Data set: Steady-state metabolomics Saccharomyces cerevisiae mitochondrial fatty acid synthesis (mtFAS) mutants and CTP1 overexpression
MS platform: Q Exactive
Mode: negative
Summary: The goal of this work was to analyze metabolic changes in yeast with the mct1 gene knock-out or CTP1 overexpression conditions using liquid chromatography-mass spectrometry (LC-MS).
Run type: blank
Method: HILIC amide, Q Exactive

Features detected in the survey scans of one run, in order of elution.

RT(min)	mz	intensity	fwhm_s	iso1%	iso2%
2.02	224.094	3.6e6	2	-	-
2.02	201.089	3.6e6	1	-	-
2.02	99.020	3.5e6	5	-	-
2.02	241.084	3.5e6	1	-	-
2.02	264.100	3.4e6	1	-	-
2.02	172.052	3.4e6	1	-	-
2.02	212.058	3.4e6	1	-	-
2.02	123.020	3.4e6	2	-	-
2.02	251.105	3.4e6	1	-	-
2.02	238.084	3.4e6	1	-	-
2.02	146.047	3.3e6	1	-	-
2.02	243.100	3.2e6	1	-	-
2.02	133.016	3.0e6	1	-	-
2.02	170.072	3.0e6	2	-	-
2.02	266.116	3.0e6	1	-	-
2.02	197.058	2.9e6	1	-	-
2.02	222.078	2.9e6	1	-	-
2.02	124.015	2.8e6	1	-	-
2.02	119.036	2.8e6	1	-	-
2.02	208.063	2.7e6	1	-	-
2.02	255.100	2.7e6	2	-	-
2.02	129.046	2.7e6	1	-	-
2.02	129.033	2.7e6	1	-	-
2.02	249.089	2.7e6	1	-	-
2.02	186.042	2.6e6	1	-	-
2.02	102.010	2.6e6	1	-	-
2.02	97.005	2.5e6	1	-	-
2.02	198.042	2.5e6	1	-	-
2.02	278.116	2.5e6	1	-	-
2.02	174.042	2.5e6	1	-	-
2.02	135.020	2.4e6	4	-	-
2.02	77.014	2.4e6	1	-	-
2.02	140.026	2.3e6	4	-	-
2.02	242.105	2.3e6	2	-	-
2.02	119.049	2.2e6	2	-	-
2.02	94.041	2.2e6	4	-	-
2.02	250.084	2.2e6	1	-	-
2.02	239.069	2.2e6	1	-	-
2.02	154.041	2.1e6	1	-	-
2.02	227.069	2.1e6	1	-	-
2.02	235.074	2.1e6	1	-	-
2.02	189.042	2.1e6	1	-	-
2.02	167.036	2.0e6	2	-	-
2.02	215.069	2.0e6	1	-	-
2.02	276.100	2.0e6	1	-	-
2.02	103.031	1.9e6	2	-	-
2.02	168.032	1.9e6	1	-	-
2.02	106.005	1.9e6	1	-	-
2.02	262.084	1.9e6	1	-	-
2.02	103.018	1.8e6	1	-	-
2.02	209.058	1.8e6	1	-	-
2.02	221.058	1.8e6	1	-	-
2.02	226.085	1.8e6	2	-	-
2.02	291.111	1.7e6	1	-	-
2.02	180.032	1.7e6	1	-	-
2.02	268.095	1.6e6	1	-	-
2.02	175.026	1.6e6	1	-	-
2.02	128.026	1.6e6	2	-	-
2.02	183.031	1.6e6	3	-	-
2.02	106.049	1.6e6	2	-	-
2.02	279.111	1.5e6	1	-	-
2.02	114.010	1.5e6	3	-	-
2.02	197.047	1.5e6	4	-	-
2.02	215.094	1.5e6	2	-	-
2.02	142.016	1.5e6	1	-	-
2.02	236.094	1.5e6	1	-	-
2.02	154.029	1.4e6	3	-	-
2.02	238.073	1.4e6	1	-	-
2.02	209.083	1.4e6	1	-	-
2.02	265.084	1.4e6	2	-	-
2.02	294.111	1.4e6	3	-	-
2.02	193.073	1.3e6	17	-	-
2.02	215.057	1.3e6	2	-	-
2.05	106.037	5.5e6	2	-	-
2.05	198.042	3.0e6	2	-	-
2.05	106.036	2.7e6	2	-	-
2.05	106.005	1.6e6	2	-	-
2.05	101.000	1.4e6	1	-	-
2.06	82.030	7.3e6	2	-	-
2.06	81.046	4.8e6	4	-	-
2.06	217.073	1.8e6	7	-	-
2.08	108.021	4.7e6	1	-	-
2.08	121.056	2.0e6	1	-	-
2.08	114.020	1.5e6	11	-	-
2.08	237.089	7.8e6	5	-	-
2.08	141.021	5.9e6	1	-	-
2.08	117.021	5.4e6	1	-	-
2.08	107.038	5.0e6	1	-	-
2.08	181.052	4.0e6	9	-	-
2.08	121.028	3.9e6	2	-	-
2.08	118.005	3.9e6	1	-	-
2.08	144.044	3.8e6	1	-	-
2.08	131.041	3.6e6	1	-	-
2.08	266.116	3.6e6	5	-	-
2.08	145.016	3.4e6	2	-	-
2.08	124.015	3.2e6	1	-	-
2.08	102.010	3.0e6	1	-	-
2.08	195.068	2.9e6	4	-	-
2.08	108.040	2.9e6	1	-	-
2.08	249.089	2.8e6	7	-	-
2.08	276.100	2.4e6	4	-	-
2.08	156.032	2.3e6	2	-	-
2.08	235.074	2.3e6	3	-	-
2.08	133.016	2.3e6	2	-	-
2.08	167.036	2.0e6	3	-	-
2.08	267.100	1.9e6	6	-	-
2.08	130.029	1.8e6	2	-	-
2.08	120.061	1.6e6	2	-	-
2.08	140.026	1.6e6	3	-	-
2.08	199.099	1.5e6	5	-	-
2.08	290.116	1.4e6	4	-	-
2.09	226.110	2.1e6	4	-	-
2.09	253.121	1.9e6	6	-	-
2.09	280.131	1.8e6	3	-	-
2.09	292.131	1.5e6	4	-	-
2.09	265.120	1.5e6	4	-	-
2.10	82.041	5.4e6	2	-	-
2.10	82.030	4.8e6	2	-	-
2.10	108.057	4.6e6	7	-	-
2.10	162.079	4.0e6	4	-	-
2.10	282.111	2.0e6	5	-	-
2.10	257.115	2.0e6	4	-	-
2.10	218.105	1.8e6	4	-	-
2.10	215.105	1.8e6	4	-	-
2.10	296.126	1.4e6	3	-	-
2.10	305.127	1.9e6	4	-	-
2.10	303.111	1.4e6	3	-	-
2.11	255.233	2.1e6	5	-	-
2.11	241.121	2.0e6	4	-	-
2.11	254.116	1.7e6	6	-	-
2.11	268.131	1.4e6	4	-	-
2.11	242.068	1.3e6	5	-	-
2.12	134.895	8.3e6	1	-	-
2.12	269.115	1.8e6	5	-	-
2.12	157.124	3.4e6	3	-	-
2.12	136.892	3.0e6	2	-	-
2.13	82.030	4.8e6	4	-	-
2.14	226.093	1.4e6	5	-	-
2.14	217.084	1.3e6	6	-	-
2.15	107.038	5.2e6	2	-	-
2.15	223.074	5.1e6	1	-	-
2.15	146.056	5.1e6	1	-	-
2.15	104.026	4.8e6	2	-	-
2.15	82.041	4.4e6	2	-	-
2.15	185.047	3.9e6	4	-	-
2.15	212.058	3.4e6	5	-	-
2.15	238.085	3.1e6	1	-	-
2.15	106.037	3.1e6	2	-	-
2.15	253.084	2.5e6	1	-	-
2.15	208.063	2.3e6	1	-	-
2.15	189.042	2.2e6	6	-	-
2.15	279.111	2.1e6	1	-	-
2.15	291.111	2.0e6	1	-	-
2.15	154.041	1.9e6	4	-	-
2.15	175.026	1.5e6	4	-	-
2.15	173.058	1.5e6	3	-	-
2.15	124.015	3.7e6	2	-	-
2.15	133.016	2.4e6	2	-	-
2.15	130.029	2.0e6	2	-	-
2.15	80.002	1.4e6	3	-	-
2.16	109.005	1.5e6	6	-	-
2.16	209.155	3.3e6	2	-	-
2.18	278.116	2.9e6	3	-	-
2.18	279.111	2.4e6	2	-	-
2.18	293.127	1.9e6	1	-	-
2.18	294.111	1.8e6	2	-	-
2.18	280.131	1.8e6	3	-	-
2.18	263.105	1.6e6	2	-	-
2.18	253.144	1.6e6	3	-	-
2.18	280.095	1.6e6	2	-	-
2.18	281.115	1.4e6	1	-	-
2.18	238.110	1.4e6	2	-	-
2.18	307.142	1.4e6	3	-	-
2.18	271.095	1.3e6	4	-	-
2.18	238.085	4.6e6	2	-	-
2.18	264.100	3.4e6	4	-	-
2.18	250.084	2.8e6	2	-	-
2.18	253.084	2.7e6	4	-	-
2.18	114.010	2.7e6	4	-	-
2.18	262.084	1.9e6	2	-	-
2.18	268.095	1.8e6	3	-	-
2.18	194.047	1.7e6	2	-	-
2.18	173.058	1.4e6	2	-	-
2.18	211.063	1.4e6	2	-	-
2.19	200.058	5.5e6	4	-	-
2.19	198.042	2.6e6	2	-	-
2.19	221.058	1.9e6	2	-	-
2.19	167.036	1.9e6	4	-	-
2.19	143.036	8.9e6	4	-	-
2.19	149.047	8.7e6	6	-	-
2.19	161.047	8.2e6	7	-	-
2.19	108.021	8.0e6	2	-	-
2.19	82.041	5.5e6	3	-	-
2.19	188.058	5.3e6	6	-	-
2.19	132.021	5.2e6	4	-	-
2.19	197.058	4.1e6	2	-	-
2.19	144.021	3.7e6	4	-	-
2.19	111.020	3.6e6	7	-	-
2.19	102.010	3.6e6	2	-	-
2.19	171.031	3.0e6	2	-	-
2.19	174.042	3.0e6	3	-	-
2.19	176.058	2.5e6	4	-	-
2.19	209.058	2.3e6	2	-	-
2.19	120.061	2.2e6	2	-	-
2.19	239.069	2.1e6	4	-	-
2.19	108.034	1.8e6	4	-	-
2.19	119.049	1.8e6	6	-	-
2.19	135.040	1.7e6	2	-	-
2.19	123.032	1.6e6	4	-	-
2.19	141.021	7.3e6	2	-	-
2.19	146.047	4.0e6	4	-	-
2.19	186.042	3.5e6	4	-	-
2.19	133.016	3.0e6	2	-	-
2.19	156.032	2.6e6	3	-	-
2.19	291.111	2.2e6	2	-	-
2.19	183.042	2.0e6	2	-	-
2.19	180.032	2.0e6	3	-	-
2.19	163.026	1.9e6	2	-	-
2.19	142.016	1.9e6	7	-	-
2.19	169.040	1.7e6	3	-	-
2.19	224.058	1.7e6	3	-	-
2.19	94.005	1.6e6	3	-	-
2.19	201.042	1.3e6	4	-	-
2.20	255.233	2.1e6	2	-	-
2.20	172.991	1.3e6	3	-	-
2.20	180.042	1.6e6	3	-	-
2.20	213.053	1.4e6	4	-	-
2.21	101.000	3.6e6	2	-	-
2.21	134.040	2.3e6	2	-	-
2.21	96.009	1.9e6	5	-	-
2.21	147.040	1.6e6	4	-	-
2.22	120.021	8.6e6	2	-	-
2.22	117.021	6.6e6	1	-	-
2.22	135.031	5.1e6	4	-	-
2.22	97.005	4.7e6	3	-	-
2.22	150.031	3.7e6	4	-	-
2.22	118.005	3.6e6	1	-	-
2.22	103.018	1.8e6	5	-	-
2.22	174.031	1.7e6	3	-	-
2.22	92.014	1.6e6	8	-	-
2.24	170.047	8.1e6	1	-	-
2.24	141.021	7.8e6	1	-	-
2.24	118.005	4.7e6	1	-	-
2.24	102.010	3.5e6	1	-	-
2.24	108.034	2.3e6	1	-	-
2.24	106.005	1.9e6	1	-	-
2.25	149.061	7.6e6	2	10	-
2.25	283.264	2.1e6	6	-	-
2.25	163.077	2.0e6	3	-	-
2.25	117.929	2.0e6	7	-	-
2.26	82.041	5.7e6	2	-	-
2.26	82.030	4.7e6	2	-	-
2.26	106.037	2.9e6	2	-	-
2.26	135.971	1.5e6	7	-	-
2.26	255.233	1.8e6	4	-	-
2.27	130.029	2.1e6	6	-	-
2.27	183.042	1.5e6	3	-	-
2.28	106.046	2.5e6	4	-	-
2.28	230.068	2.1e6	4	-	-
2.28	136.015	1.8e6	3	-	-
2.28	218.068	1.8e6	5	-	-
2.28	216.053	1.6e6	5	-	-
2.28	165.042	1.6e6	6	-	-
2.28	106.051	1.5e6	2	-	-
2.28	106.078	1.4e6	7	-	-
2.28	257.079	1.3e6	5	-	-
2.29	305.127	1.9e6	2	-	-
2.29	151.026	1.4e6	3	-	-
2.29	242.068	1.4e6	4	-	-
2.29	121.028	3.1e6	2	-	-
2.29	101.000	3.0e6	2	-	-
2.29	175.026	1.7e6	3	-	-
2.29	137.047	1.5e6	3	-	-
2.29	92.029	1.3e6	4	-	-
2.29	211.074	8.9e6	3	-	-
2.29	169.052	8.3e6	3	-	-
2.29	147.031	8.1e6	3	-	-
2.29	159.031	8.0e6	3	9	-
2.29	252.100	7.6e6	3	13	-
2.29	143.036	7.4e6	3	-	-
2.29	170.047	6.7e6	3	-	-
2.29	223.074	5.9e6	3	-	-
2.29	117.021	5.7e6	3	-	-
2.29	188.058	5.6e6	3	-	-
2.29	141.021	5.5e6	2	-	-
2.29	82.041	5.1e6	1	-	-
2.29	200.058	4.9e6	3	-	-
2.29	187.074	4.9e6	2	-	-
2.29	238.085	4.6e6	2	-	-
2.29	199.074	4.5e6	3	-	-
2.29	264.100	4.5e6	2	-	-
2.29	82.030	4.0e6	2	-	-
2.29	148.063	3.9e6	12	-	-
2.29	144.021	3.8e6	3	-	-
2.29	212.058	3.7e6	3	-	-
2.29	181.052	3.7e6	3	-	-
2.29	197.058	3.7e6	2	-	-
2.29	146.047	3.6e6	3	-	-
2.29	185.047	3.4e6	3	-	-
2.29	229.084	3.4e6	3	-	-
2.29	124.015	3.4e6	3	-	-
2.29	84.028	3.3e6	3	-	-
2.29	122.056	3.1e6	3	-	-
2.29	186.042	3.0e6	3	-	-
2.29	144.044	3.0e6	3	-	-
2.29	250.084	3.0e6	3	-	-
2.29	279.111	3.0e6	2	-	-
2.29	235.074	2.8e6	3	-	-
2.29	162.031	2.7e6	3	-	-
2.29	227.069	2.7e6	3	-	-
2.29	291.111	2.6e6	2	-	-
2.29	138.031	2.6e6	6	-	-
2.29	121.056	2.6e6	3	-	-
2.29	174.042	2.5e6	3	-	-
2.29	198.042	2.4e6	3	-	-
2.29	239.069	2.4e6	4	-	-
2.29	156.032	2.4e6	3	-	-
2.29	171.031	2.1e6	3	-	-
2.29	226.085	2.1e6	2	-	-
2.29	221.058	2.1e6	2	-	-
2.29	168.032	2.1e6	2	-	-
2.29	209.058	2.1e6	3	-	-
2.29	167.036	2.1e6	2	-	-
2.29	277.095	2.0e6	2	-	-
2.29	177.042	2.0e6	4	-	-
2.29	185.058	1.9e6	2	-	-
2.29	262.084	1.9e6	2	-	-
2.29	173.058	1.9e6	3	-	-
2.29	129.034	1.7e6	3	-	-
2.29	268.095	1.7e6	5	-	-
2.29	148.015	1.6e6	5	-	-
2.29	224.058	1.6e6	2	-	-
2.29	204.053	1.6e6	4	-	-
2.29	183.031	1.6e6	2	-	-
2.29	303.111	1.6e6	3	-	-
2.29	251.069	1.5e6	2	-	-
2.29	224.069	1.5e6	5	-	-
2.29	164.058	1.4e6	2	-	-
2.29	140.026	1.4e6	3	-	-
2.29	236.069	1.4e6	2	-	-
2.29	201.042	1.4e6	4	-	-
2.30	106.045	7.9e6	1	-	-
2.30	106.038	6.2e6	3	-	-
2.30	133.016	2.2e6	4	-	-
2.30	108.034	2.0e6	4	-	-
2.30	194.047	1.8e6	2	-	-
2.30	120.061	1.7e6	4	-	-
2.30	180.032	1.6e6	5	-	-
2.31	121.030	6.6e6	1	-	-
2.31	82.041	3.9e6	1	-	-
2.32	113.000	1.6e6	9	-	-
2.32	99.020	5.5e6	4	-	-
2.32	121.056	2.4e6	2	-	-
2.32	135.945	1.4e6	6	-	-
2.33	106.045	6.4e6	3	-	-
2.33	108.021	5.5e6	2	-	-
2.33	238.085	3.5e6	1	-	-
2.33	103.018	1.7e6	2	-	-
2.33	224.058	1.6e6	2	-	-
2.33	137.987	1.4e6	4	-	-
2.33	82.041	5.2e6	3	-	-
2.33	257.115	2.0e6	4	-	-
2.33	317.126	1.6e6	2	-	-
2.33	256.095	1.3e6	2	-	-
2.33	319.142	1.3e6	2	-	-
2.34	101.061	2.1e6	2	-	-
2.34	171.103	1.7e6	2	-	-
2.34	115.077	1.5e6	2	-	-
2.34	297.134	3.0e6	2	-	-
2.34	214.110	2.0e6	3	-	-
2.35	82.030	4.2e6	4	-	-
2.35	224.094	3.3e6	4	-	-
2.35	141.021	2.8e6	2	-	-
2.35	129.033	2.1e6	2	-	-
2.37	81.046	3.4e6	4	-	-
2.39	82.030	6.5e6	2	-	-
2.39	82.041	4.9e6	1	-	-
2.39	81.046	4.5e6	1	-	-
2.39	97.041	3.3e6	3	-	-
2.39	125.036	2.7e6	3	-	-
2.39	139.051	2.4e6	2	-	-
2.39	93.046	1.5e6	3	-	-
2.41	82.030	4.1e6	1	-	-
2.41	97.041	2.4e6	2	-	-
2.44	94.005	1.6e6	2	-	-
2.44	110.036	4.0e6	2	-	-
2.44	82.041	3.7e6	1	-	-
2.45	82.030	5.6e6	2	-	-
2.45	81.046	4.0e6	3	-	-
2.47	103.018	1.6e6	1	-	-
2.47	82.041	4.9e6	2	-	-
2.47	147.057	2.3e6	11	-	-
2.47	118.005	1.9e6	3	-	-
2.47	129.033	1.7e6	4	-	-
2.47	82.030	6.4e6	2	-	-
2.49	82.030	5.7e6	1	-	-
2.50	129.033	1.6e6	3	-	-
2.50	134.895	6.6e6	2	-	-
2.51	82.030	4.7e6	3	-	-
2.54	156.057	8.7e6	8	-	-
